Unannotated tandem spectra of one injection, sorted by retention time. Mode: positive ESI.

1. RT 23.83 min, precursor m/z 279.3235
#ProductMz	norm. int.
149.1101	44
183.1482	4
201.1655	23
205.1383	17
219.1106	100

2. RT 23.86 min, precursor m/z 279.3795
#ProductMz	norm. int.
149.1107	49
201.0943	28
205.0716	22
219.1085	100
261.1920	5

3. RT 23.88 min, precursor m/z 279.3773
#ProductMz	norm. int.
149.1391	71
159.1799	5
167.0663	4
173.0623	6
201.1267	18
205.1298	23
219.1503	100

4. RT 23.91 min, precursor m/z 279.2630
#ProductMz	norm. int.
149.1485	29
201.0935	14
205.1301	8
219.1339	100
223.1640	5

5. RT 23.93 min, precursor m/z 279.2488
#ProductMz	norm. int.
149.1098	55
201.0987	23
205.0867	20
219.1422	100

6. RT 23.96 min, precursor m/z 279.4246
#ProductMz	norm. int.
149.1487	50
201.0717	9
204.9686	12
205.1660	13
219.1035	100
261.1442	5

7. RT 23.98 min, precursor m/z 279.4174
#ProductMz	norm. int.
149.1618	66
201.1105	17
205.1168	36
219.1489	100
233.2115	7

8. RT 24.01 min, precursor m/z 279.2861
#ProductMz	norm. int.
149.1347	55
201.0973	9
205.1141	13
219.1180	100
261.1101	8

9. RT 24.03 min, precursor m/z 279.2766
#ProductMz	norm. int.
149.1222	61
201.1634	10
205.0867	44
219.1416	100
247.1796	5

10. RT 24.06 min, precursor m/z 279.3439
#ProductMz	norm. int.
149.1479	31
201.1196	13
205.1037	19
219.1200	100

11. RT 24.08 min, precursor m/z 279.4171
#ProductMz	norm. int.
149.0972	59
201.1600	20
205.1361	7
219.1446	100

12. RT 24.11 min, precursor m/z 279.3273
#ProductMz	norm. int.
149.1178	52
201.1941	20
205.1552	17
219.1250	100
261.0931	6

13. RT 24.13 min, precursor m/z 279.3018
#ProductMz	norm. int.
149.0849	51
201.0993	9
205.1366	35
219.1168	100
219.2447	12

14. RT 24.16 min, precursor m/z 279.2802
#ProductMz	norm. int.
149.1455	48
201.1843	14
204.0490	5
205.1023	27
219.1653	100
222.1750	5

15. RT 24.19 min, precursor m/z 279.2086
#ProductMz	norm. int.
149.1117	60
201.1580	5
204.9428	9
205.1929	12
210.9606	5
219.1169	100

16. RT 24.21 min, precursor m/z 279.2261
#ProductMz	norm. int.
149.0956	71
164.2105	4
205.1487	17
219.1681	100
261.1885	6

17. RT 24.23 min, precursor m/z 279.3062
#ProductMz	norm. int.
149.0698	64
159.0231	7
163.1796	4
191.1167	5
201.1398	18
205.1476	42
219.1399	100
220.0234	8
263.2616	14

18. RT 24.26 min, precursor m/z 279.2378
#ProductMz	norm. int.
149.1189	59
201.0780	8
205.1326	20
219.1473	100
261.2434	6

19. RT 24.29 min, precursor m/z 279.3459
#ProductMz	norm. int.
149.1134	45
201.0553	14
205.1112	29
219.1338	100

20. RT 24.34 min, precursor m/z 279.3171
#ProductMz	norm. int.
149.1587	33
191.0856	5
201.0985	15
204.1982	4
205.1355	18
219.0997	100

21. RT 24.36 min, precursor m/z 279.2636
#ProductMz	norm. int.
149.1042	53
167.0808	4
201.1838	25
205.1607	33
219.1037	100

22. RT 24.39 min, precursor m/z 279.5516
#ProductMz	norm. int.
149.1346	49
201.1851	12
205.1489	28
215.1920	4
219.1102	100
223.1344	8

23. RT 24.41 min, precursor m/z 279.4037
#ProductMz	norm. int.
149.1319	48
201.1149	19
205.1228	17
219.1376	100
261.2482	6

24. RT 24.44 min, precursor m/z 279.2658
#ProductMz	norm. int.
149.1467	68
167.1356	5
201.0856	17
205.1093	30
215.1793	5
219.1376	100
261.2039	7

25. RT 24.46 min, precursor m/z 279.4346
#ProductMz	norm. int.
149.1132	49
153.1481	7
167.0320	7
173.1483	6
201.0986	33
204.8414	10
205.1413	28
219.1351	100
261.2418	6

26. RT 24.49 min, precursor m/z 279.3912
#ProductMz	norm. int.
149.1095	72
201.2144	13
205.1313	21
219.1276	100
223.2026	5
237.1481	4

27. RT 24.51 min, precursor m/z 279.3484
#ProductMz	norm. int.
149.1275	63
201.0897	10
204.7616	10
205.1573	8
219.1282	100
233.0858	6

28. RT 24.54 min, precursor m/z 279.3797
#ProductMz	norm. int.
149.1400	51
201.1287	13
205.1417	26
219.1233	100
237.9606	4

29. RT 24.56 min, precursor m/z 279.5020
#ProductMz	norm. int.
149.1372	38
201.0757	17
205.0718	22
219.1501	100

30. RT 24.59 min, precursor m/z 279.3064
#ProductMz	norm. int.
149.1447	47
201.1573	21
205.1249	24
219.1553	100
238.0303	7
243.2463	6

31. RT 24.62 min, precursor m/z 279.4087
#ProductMz	norm. int.
149.1039	71
173.0850	5
201.1246	24
205.1522	21
219.1012	100
261.3044	7

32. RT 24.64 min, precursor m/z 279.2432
#ProductMz	norm. int.
149.1305	43
201.0347	8
205.1542	13
219.0962	100
247.1794	5
261.3051	14

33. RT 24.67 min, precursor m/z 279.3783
#ProductMz	norm. int.
149.1118	43
201.0770	22
205.1472	17
219.1356	100

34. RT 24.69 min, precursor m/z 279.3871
#ProductMz	norm. int.
149.0721	35
201.1412	11
219.1099	100

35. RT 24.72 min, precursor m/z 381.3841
#ProductMz	norm. int.
145.1586	11
147.1902	10
163.1287	22
171.1527	9
179.1622	17
181.1534	17
187.2059	12
197.1659	28
199.1455	35
215.1801	55
225.1394	73
229.2224	11
243.2082	91
261.1691	71
275.2021	11
293.2433	15
335.3989	9
345.2958	100

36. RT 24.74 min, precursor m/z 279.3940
#ProductMz	norm. int.
149.1339	56
201.1639	13
205.1283	24
219.1345	100

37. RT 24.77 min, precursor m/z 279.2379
#ProductMz	norm. int.
149.1140	41
201.1340	20
205.1310	36
219.1199	100
261.1860	6

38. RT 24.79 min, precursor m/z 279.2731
#ProductMz	norm. int.
149.1214	57
201.1198	14
205.1176	18
219.1081	100

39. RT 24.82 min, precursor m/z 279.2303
#ProductMz	norm. int.
149.0858	76
198.1172	5
201.1447	14
204.8563	9
205.1369	43
219.1240	100
219.9924	4
222.1792	6
243.1112	5
261.2198	12

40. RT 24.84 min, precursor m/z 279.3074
#ProductMz	norm. int.
149.1477	50
201.1049	21
205.1077	11
207.1482	5
219.1303	100
238.0233	6
243.0699	4

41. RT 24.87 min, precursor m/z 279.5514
#ProductMz	norm. int.
149.1459	67
201.1496	17
205.1411	21
219.1288	100

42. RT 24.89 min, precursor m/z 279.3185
#ProductMz	norm. int.
149.1182	70
201.1091	30
205.1117	22
219.1227	100
261.1815	11

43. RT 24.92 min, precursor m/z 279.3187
#ProductMz	norm. int.
149.1261	48
201.1017	11
205.1347	30
210.9921	5
219.1268	100

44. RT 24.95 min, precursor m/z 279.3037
#ProductMz	norm. int.
149.1076	75
201.1168	14
205.1367	17
219.1055	100

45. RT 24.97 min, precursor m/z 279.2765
#ProductMz	norm. int.
149.1103	81
191.2418	6
201.2012	26
204.8148	15
205.1985	53
219.1457	100
243.1796	8
260.2733	7

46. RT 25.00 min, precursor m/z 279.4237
#ProductMz	norm. int.
149.0859	38
201.1600	10
205.0784	31
215.0544	4
219.1076	100

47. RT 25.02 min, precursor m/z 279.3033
#ProductMz	norm. int.
149.0787	100
201.1300	9
205.1618	22
219.1290	98
220.1170	5

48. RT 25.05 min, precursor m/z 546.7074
#ProductMz	norm. int.
191.1643	4
291.2767	10
315.2560	4
335.3201	17
403.2772	11
485.5171	4
529.4755	100
530.4092	6

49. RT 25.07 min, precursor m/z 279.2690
#ProductMz	norm. int.
149.1404	54
201.0768	7
205.1293	23
219.1223	100
221.1171	5
223.1481	5
233.2564	7
269.7424	6

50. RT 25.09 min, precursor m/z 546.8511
#ProductMz	norm. int.
177.1454	4
209.2005	7
279.1872	7
317.2595	4
335.3645	18
403.3641	14
404.3875	5
485.4926	5
529.4714	100
529.6721	7
530.4633	17

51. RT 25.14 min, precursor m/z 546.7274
#ProductMz	norm. int.
177.1647	4
291.2863	16
315.2403	4
335.3284	15
403.3100	14
529.5126	100
530.5314	7

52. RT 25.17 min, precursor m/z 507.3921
#ProductMz	norm. int.
142.1171	8
155.1481	7
171.2012	14
199.1988	11
227.1935	11
243.1647	26
245.1796	7
259.1645	33
287.1924	16
377.2421	5
381.2769	100
421.3900	21
461.8372	8
470.8671	5
477.3047	6

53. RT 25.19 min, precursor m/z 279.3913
#ProductMz	norm. int.
149.1094	46
201.1334	20
205.1274	10
219.1278	100
223.2735	4

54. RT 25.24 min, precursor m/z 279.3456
#ProductMz	norm. int.
149.0825	43
201.1669	13
204.8895	6
205.1539	35
219.1135	100
222.2418	5

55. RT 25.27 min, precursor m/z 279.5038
#ProductMz	norm. int.
149.1438	62
191.1332	10
201.0920	16
205.1414	40
219.1133	100
223.0911	5
244.1486	4

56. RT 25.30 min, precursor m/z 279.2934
#ProductMz	norm. int.
133.0854	6
149.1351	59
150.0854	4
183.1483	5
201.1547	25
205.0847	43
215.2108	7
219.1172	100
225.8983	5

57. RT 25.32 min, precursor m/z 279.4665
#ProductMz	norm. int.
149.1305	51
201.0726	12
205.1539	21
219.1151	100
252.9059	4

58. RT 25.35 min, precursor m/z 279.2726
#ProductMz	norm. int.
149.0799	14
205.1647	13
219.0963	100
261.2276	5

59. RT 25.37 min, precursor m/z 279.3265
#ProductMz	norm. int.
149.1446	49
201.1463	12
204.9870	12
205.1988	9
219.1016	100
223.1030	4

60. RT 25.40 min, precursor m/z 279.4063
#ProductMz	norm. int.
149.1343	19
201.0899	10
205.1243	31
219.1141	100
263.2460	4

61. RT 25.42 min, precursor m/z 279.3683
#ProductMz	norm. int.
149.1674	59
201.0634	26
205.0994	39
219.1231	100
251.0855	5

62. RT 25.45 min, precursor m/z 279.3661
#ProductMz	norm. int.
149.1181	34
201.1794	7
205.1273	16
219.1307	100
223.1871	6
261.2069	5

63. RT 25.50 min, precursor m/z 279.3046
#ProductMz	norm. int.
149.1174	31
201.1009	14
205.1203	26
219.1125	100

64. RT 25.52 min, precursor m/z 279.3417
#ProductMz	norm. int.
149.1212	31
201.0087	5
201.2107	6
205.1374	27
219.1259	100

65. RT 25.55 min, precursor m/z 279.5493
#ProductMz	norm. int.
149.0760	31
201.1033	10
205.0958	15
219.1018	100

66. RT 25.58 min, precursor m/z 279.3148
#ProductMz	norm. int.
149.1247	38
201.0867	15
205.0793	17
219.1122	100

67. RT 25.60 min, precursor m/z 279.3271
#ProductMz	norm. int.
149.1196	50
201.0925	33
205.1336	27
219.1299	100

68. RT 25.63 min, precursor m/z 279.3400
#ProductMz	norm. int.
149.1088	47
194.0411	5
201.0631	12
205.1260	39
219.1261	100
233.2109	4
235.0237	5
261.1096	6

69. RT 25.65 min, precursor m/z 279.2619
#ProductMz	norm. int.
149.0995	41
201.1265	19
205.1203	24
219.0832	100
237.2111	4

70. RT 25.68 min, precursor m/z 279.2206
#ProductMz	norm. int.
149.1200	51
171.1070	6
201.1210	23
205.0925	46
219.1049	100
233.1794	4
261.2888	8

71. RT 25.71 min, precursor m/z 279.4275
#ProductMz	norm. int.
149.1356	42
201.1146	21
205.1526	24
219.1164	100
223.0360	4

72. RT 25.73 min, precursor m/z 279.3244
#ProductMz	norm. int.
149.1357	64
201.1432	24
205.1433	23
219.1501	100
261.1839	7

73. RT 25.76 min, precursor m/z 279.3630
#ProductMz	norm. int.
149.1232	62
201.1484	17
204.8310	8
205.1679	31
219.1330	100
247.2419	4
261.2838	10

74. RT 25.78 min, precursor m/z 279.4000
#ProductMz	norm. int.
149.1032	46
167.1054	4
201.0681	11
205.1711	17
219.1361	100

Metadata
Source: Chlosyne lacinia
Study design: Plant-insect interaction between Tithonia diversifolia and the butterfly Chlosyne lacinia was profiled by untargeted LC-MS/MS. Extracts of plant leaves and of insect feces, larvae, pupae, butterflies and eggs were compared to follow how plant metabolites are processed.
Method: positive mode, ion trap
Extract: methanol:water 7:3
Data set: C.lacinia e T. diversifolia
MassIVE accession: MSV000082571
